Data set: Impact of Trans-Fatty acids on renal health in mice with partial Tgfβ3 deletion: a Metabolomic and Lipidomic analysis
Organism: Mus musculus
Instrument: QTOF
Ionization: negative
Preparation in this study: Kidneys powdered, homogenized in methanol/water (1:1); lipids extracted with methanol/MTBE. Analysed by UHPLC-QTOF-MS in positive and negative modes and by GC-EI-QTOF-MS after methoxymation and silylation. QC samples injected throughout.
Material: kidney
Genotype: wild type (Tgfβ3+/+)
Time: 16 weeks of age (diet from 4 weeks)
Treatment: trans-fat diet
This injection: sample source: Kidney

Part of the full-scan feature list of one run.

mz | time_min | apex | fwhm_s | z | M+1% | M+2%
207.974 | 33.69 | 1.6e3 | 26 | - | - | -
303.862 | 33.69 | 1.5e3 | 18 | - | - | -
195.026 | 33.69 | 1.2e3 | 79 | - | - | -
444.009 | 33.69 | 1.2e3 | 14 | - | - | -
599.734 | 33.69 | 1.1e3 | 15 | - | - | -
222.970 | 33.69 | 1.1e3 | 9 | - | - | -
258.986 | 33.69 | 1.1e3 | 20 | - | - | -
163.985 | 33.69 | 1.1e3 | 31 | - | - | -
114.949 | 33.71 | 2.6e3 | 30 | - | - | -
335.863 | 33.71 | 1.8e3 | 17 | - | - | -
194.900 | 33.71 | 1.6e3 | 16 | - | - | -
191.931 | 33.71 | 1.5e3 | 37 | - | - | -
239.907 | 33.71 | 1.3e3 | 9 | - | - | -
408.798 | 33.71 | 1.2e3 | 10 | - | - | -
439.813 | 33.71 | 1.2e3 | 21 | - | - | -
152.960 | 33.71 | 1.2e3 | 79 | - | - | -
133.911 | 33.71 | 1.1e3 | 26 | - | - | -
554.742 | 33.71 | 1.0e3 | 50 | - | - | -
451.806 | 33.72 | 1.5e3 | 35 | - | - | -
164.896 | 33.72 | 1.2e3 | 42 | - | - | -
556.737 | 33.72 | 1.2e3 | 49 | - | - | -
253.999 | 33.72 | 1.1e3 | 48 | - | - | -
123.005 | 33.74 | 3.3e3 | 58 | - | - | -
688.950 | 33.74 | 3.3e3 | 16 | - | - | -
588.956 | 33.74 | 2.6e3 | 13 | - | - | -
498.790 | 33.74 | 1.9e3 | 43 | - | - | -
420.791 | 33.74 | 1.7e3 | 18 | - | - | -
538.959 | 33.74 | 1.4e3 | 17 | - | - | -
262.911 | 33.74 | 1.2e3 | 82 | - | - | -
147.011 | 33.74 | 1.0e3 | 57 | - | - | -
638.953 | 33.76 | 2.6e3 | 15 | - | - | -
738.946 | 33.76 | 2.5e3 | 19 | - | - | -
224.908 | 33.76 | 2.2e3 | 31 | - | - | -
177.975 | 33.76 | 1.5e3 | 74 | - | - | -
488.963 | 33.76 | 1.5e3 | 13 | - | - | -
192.956 | 33.76 | 1.2e3 | 38 | - | - | -
570.718 | 33.76 | 1.2e3 | 39 | - | - | -
233.949 | 33.77 | 1.6e3 | 96 | - | - | -
74.954 | 33.77 | 1.4e3 | 46 | - | - | -
242.987 | 33.77 | 1.3e3 | 6 | - | - | -
266.971 | 33.77 | 1.2e3 | 12 | - | - | -
216.872 | 33.79 | 1.8e3 | 31 | - | - | -
241.072 | 33.79 | 1.2e3 | 15 | - | - | -
388.970 | 33.81 | 2.9e3 | 18 | - | - | -
438.966 | 33.81 | 1.4e3 | 14 | - | - | -
208.915 | 33.81 | 1.2e3 | 126 | - | - | -
260.865 | 33.81 | 1.2e3 | 45 | - | - | -
118.944 | 33.82 | 2.6e3 | 46 | - | - | -
105.014 | 33.82 | 2.3e3 | 51 | - | - | -
419.918 | 33.82 | 1.1e3 | 21 | - | - | -
200.998 | 33.84 | 2.9e3 | 172 | - | - | -
469.782 | 33.84 | 2.3e3 | 52 | - | - | -
388.899 | 33.84 | 1.7e3 | 22 | - | - | -
615.714 | 33.84 | 1.7e3 | 56 | - | - | -
660.710 | 33.84 | 1.6e3 | 31 | 1 | 41 | -
186.879 | 33.84 | 1.1e3 | 29 | - | - | -
455.800 | 33.86 | 2.7e3 | 41 | - | - | -
395.781 | 33.86 | 1.5e3 | 71 | - | - | -
137.988 | 33.86 | 1.4e3 | 55 | - | - | -
221.025 | 33.86 | 1.4e3 | 94 | - | - | -
308.882 | 33.87 | 2.2e3 | 30 | - | - | -
227.916 | 33.87 | 2.0e3 | 30 | - | - | -
239.905 | 33.87 | 2.0e3 | 30 | - | - | -
788.943 | 33.87 | 1.9e3 | 31 | - | - | -
288.975 | 33.87 | 1.8e3 | 17 | - | - | -
424.785 | 33.87 | 1.5e3 | 70 | - | - | -
320.903 | 33.87 | 1.4e3 | 11 | - | - | -
323.903 | 33.87 | 1.4e3 | 53 | - | - | -
190.874 | 33.87 | 1.3e3 | 33 | - | - | -
379.786 | 33.87 | 1.3e3 | 31 | - | - | -
408.805 | 33.87 | 1.2e3 | 20 | - | - | -
195.913 | 33.87 | 1.2e3 | 11 | - | - | -
234.864 | 33.87 | 1.1e3 | 41 | - | - | -
142.895 | 33.87 | 1.0e3 | 36 | - | - | -
291.882 | 33.89 | 3.3e3 | 27 | - | - | -
108.022 | 33.89 | 1.8e3 | 23 | - | - | -
162.951 | 33.89 | 1.7e3 | 62 | - | - | -
381.878 | 33.89 | 1.1e3 | 26 | - | - | -
541.713 | 33.91 | 1.6e3 | 65 | - | - | -
132.941 | 33.91 | 1.5e3 | 74 | - | - | -
203.956 | 33.91 | 1.2e3 | 15 | - | - | -
221.968 | 33.92 | 2.9e3 | 73 | - | - | -
404.865 | 33.92 | 1.9e3 | 27 | - | - | -
297.903 | 33.92 | 1.8e3 | 58 | - | - | -
157.985 | 33.92 | 1.7e3 | 14 | - | - | -
310.965 | 33.94 | 3.3e3 | 163 | - | - | -
253.921 | 33.94 | 1.9e3 | 31 | - | - | -
327.972 | 33.94 | 1.7e3 | 143 | - | - | -
181.977 | 33.94 | 1.5e3 | 31 | - | - | -
307.969 | 33.96 | 1.3e3 | 119 | - | - | -
126.980 | 33.96 | 1.1e3 | 28 | - | - | -
238.977 | 33.97 | 1.4e3 | 51 | - | - | -
171.983 | 33.97 | 1.4e3 | 25 | - | - | -
326.923 | 33.97 | 1.3e3 | 22 | - | - | -
66.995 | 33.97 | 1.3e3 | 56 | - | - | -
148.965 | 33.97 | 1.2e3 | 84 | - | - | -
209.006 | 33.97 | 1.0e3 | 66 | - | - | -
228.000 | 34.01 | 1.6e3 | 155 | - | - | -
146.883 | 34.02 | 1.6e3 | 67 | - | - | -
252.943 | 34.02 | 1.1e3 | 13 | - | - | -
278.854 | 34.04 | 1.6e3 | 87 | - | - | -
266.969 | 34.04 | 1.3e3 | 102 | - | - | -
117.974 | 34.04 | 1.3e3 | 25 | - | - | -
282.971 | 34.04 | 1.1e3 | 65 | - | - | -
237.977 | 34.06 | 2.0e3 | 83 | - | - | -
367.900 | 34.07 | 1.7e3 | 33 | - | - | -
218.980 | 34.07 | 1.2e3 | 74 | - | - | -
311.963 | 34.09 | 1.9e3 | 154 | - | - | -
332.175 | 34.09 | 1.3e3 | 30 | - | - | -
308.859 | 34.11 | 1.2e3 | 15 | - | - | -
179.911 | 34.11 | 1.1e3 | 51 | - | - | -
242.984 | 34.14 | 1.2e3 | 55 | - | - | -
87.926 | 34.14 | 1.0e3 | 15 | - | - | -
460.004 | 34.16 | 1.3e3 | 33 | - | - | -
252.946 | 34.16 | 1.1e3 | 37 | - | - | -
128.975 | 34.17 | 2.6e3 | 165 | - | - | -
431.006 | 34.21 | 1.9e3 | 131 | - | - | -
310.985 | 34.21 | 1.9e3 | 115 | - | - | -
320.889 | 34.22 | 1.4e3 | 21 | - | - | -
176.979 | 34.22 | 1.1e3 | 29 | - | - | -
294.959 | 34.24 | 1.0e3 | 22 | - | - | -
151.889 | 34.26 | 2.3e3 | 92 | - | - | -
426.892 | 34.26 | 2.0e3 | 113 | - | - | -
500.912 | 34.27 | 1.1e3 | 112 | - | - | -
188.935 | 34.31 | 1.1e3 | 14 | - | - | -
305.865 | 34.31 | 1.1e3 | 16 | - | - | -
192.958 | 34.31 | 1.0e3 | 6 | - | - | -
143.937 | 34.31 | 1.0e3 | 40 | - | - | -
188.933 | 34.32 | 1.1e3 | 49 | - | - | -
544.966 | 34.39 | 1.1e3 | 31 | - | - | -
336.876 | 34.42 | 1.9e3 | 9 | - | - | -
181.992 | 34.44 | 1.4e3 | 218 | - | - | -
336.989 | 34.44 | 1.2e3 | 128 | - | - | -
398.034 | 34.46 | 1.1e3 | 194 | - | - | -
283.009 | 34.49 | 1.0e3 | 31 | - | - | -
248.583 | 34.51 | 1.4e3 | 37 | - | - | -
220.938 | 34.52 | 1.1e3 | 23 | - | - | -
181.977 | 34.54 | 1.6e3 | 24 | - | - | -
356.989 | 34.54 | 1.3e3 | 88 | - | - | -
297.906 | 34.54 | 1.1e3 | 8 | - | - | -
594.963 | 34.56 | 1.7e3 | 26 | - | - | -
228.993 | 34.59 | 1.6e3 | 7 | - | - | -
184.003 | 34.61 | 1.7e3 | 53 | - | - | -
238.975 | 34.61 | 1.0e3 | 20 | - | - | -
888.937 | 34.64 | 1.1e3 | 62 | - | - | -
235.926 | 34.66 | 3.5e3 | 14 | - | - | -
152.994 | 34.66 | 1.4e3 | 30 | - | - | -
644.960 | 34.67 | 2.0e3 | 47 | - | - | -
386.984 | 34.67 | 1.8e3 | 169 | - | - | -
292.985 | 34.71 | 1.4e3 | 5 | - | - | -
371.005 | 34.71 | 1.2e3 | 220 | - | - | -
357.984 | 34.72 | 1.4e3 | 226 | - | - | -
580.964 | 34.74 | 3.3e3 | 51 | 1 | 18 | -
456.008 | 34.77 | 1.1e3 | 166 | - | - | -
166.866 | 34.77 | 1.1e3 | 59 | - | - | -
395.983 | 34.77 | 1.1e3 | 138 | - | - | -
127.884 | 34.81 | 1.2e3 | 13 | - | - | -
218.884 | 34.82 | 2.1e3 | 9 | - | - | -
282.970 | 34.82 | 1.1e3 | 55 | - | - | -
248.963 | 34.87 | 1.3e3 | 39 | - | - | -
305.862 | 34.87 | 1.1e3 | 100 | - | - | -
227.913 | 34.89 | 1.4e3 | 109 | - | - | -
181.977 | 34.97 | 1.3e3 | 48 | - | - | -
630.960 | 34.99 | 2.7e3 | 60 | - | - | -
384.953 | 35.02 | 1.0e3 | 23 | - | - | -
292.981 | 35.09 | 1.3e3 | 9 | - | - | -
152.995 | 35.11 | 1.5e3 | 30 | - | - | -
353.860 | 35.11 | 1.3e3 | 50 | - | - | -
253.922 | 35.12 | 2.1e3 | 96 | - | - | -
102.934 | 35.14 | 1.5e3 | 19 | - | - | -
255.944 | 35.16 | 1.3e3 | 228 | - | - | -
694.956 | 35.17 | 2.4e3 | 52 | - | - | -
297.902 | 35.21 | 1.2e3 | 21 | - | - | -
154.991 | 35.22 | 3.4e3 | 18 | - | - | -
221.969 | 35.22 | 2.1e3 | 19 | - | - | -
336.864 | 35.22 | 1.9e3 | 14 | - | - | -
292.986 | 35.29 | 1.1e3 | 10 | - | - | -
323.904 | 35.29 | 1.0e3 | 51 | - | - | -
430.046 | 35.31 | 1.1e3 | 85 | - | - | -
158.940 | 35.31 | 1.1e3 | 16 | - | - | -
158.985 | 35.34 | 1.2e3 | 16 | - | - | -
292.985 | 35.39 | 1.3e3 | 9 | - | - | -
308.859 | 35.41 | 1.1e3 | 72 | - | - | -
301.035 | 35.42 | 1.1e3 | 133 | - | - | -
744.953 | 35.57 | 2.1e3 | 101 | - | - | -
292.987 | 35.57 | 1.2e3 | 28 | - | - | -
353.860 | 35.61 | 1.2e3 | 21 | - | - | -
182.916 | 35.62 | 1.6e3 | 115 | - | - | -
220.938 | 35.62 | 1.1e3 | 30 | - | - | -
146.921 | 35.64 | 1.1e3 | 8 | - | - | -
455.798 | 35.66 | 1.0e3 | 67 | - | - | -
172.866 | 35.67 | 1.2e3 | 49 | - | - | -
158.986 | 35.69 | 1.4e3 | 9 | - | - | -
181.977 | 35.72 | 1.1e3 | 65 | - | - | -
329.959 | 35.81 | 1.5e3 | 293 | - | - | -
158.984 | 35.89 | 1.3e3 | 8 | - | - | -
310.985 | 35.94 | 1.5e3 | 25 | - | - | -
152.995 | 35.96 | 1.3e3 | 15 | - | - | -
221.968 | 36.01 | 1.8e3 | 43 | - | - | -
158.991 | 36.01 | 1.1e3 | 13 | - | - | -
